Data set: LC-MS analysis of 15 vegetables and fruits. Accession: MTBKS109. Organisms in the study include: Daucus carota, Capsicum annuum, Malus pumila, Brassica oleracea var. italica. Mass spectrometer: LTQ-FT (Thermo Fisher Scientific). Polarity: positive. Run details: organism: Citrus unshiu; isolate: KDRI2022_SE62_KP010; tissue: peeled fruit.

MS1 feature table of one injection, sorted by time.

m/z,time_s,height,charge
839.168,22,9.7e2,-
967.428,36,1.5e3,-
562.952,40,8.7e2,-
747.093,44,2.2e3,-
751.780,46,1.1e3,-
673.222,49,3.0e3,-
615.794,59,1.5e3,-
846.068,67,9.1e2,-
748.646,69,1.8e3,-
614.285,80,2.4e3,-
610.569,80,1.7e3,-
846.080,80,9.3e2,-
847.082,82,9.2e2,-
839.165,87,1.1e3,-
747.087,92,2.4e3,-
612.647,94,2.5e3,-
964.832,99,1.8e3,-
959.683,99,1.3e3,-
748.646,105,2.0e3,-
563.836,112,9.0e2,-
561.194,114,8.3e2,-
839.167,120,1.1e3,-
1120.614,120,9.1e2,-
751.778,122,1.2e3,-
843.099,125,2.3e3,-
1124.131,133,1.0e3,-
674.486,138,1.8e3,-
847.069,140,1.1e3,-
962.248,150,1.5e3,-
562.954,150,1.1e3,-
967.424,152,1.5e3,-
839.168,156,9.9e2,-
670.719,174,1.1e3,-
959.686,182,1.4e3,-
562.073,182,9.6e2,-
846.065,188,1.0e3,-
612.648,191,2.4e3,-
964.833,191,2.0e3,-
750.207,198,2.7e3,-
613.693,198,1.5e3,-
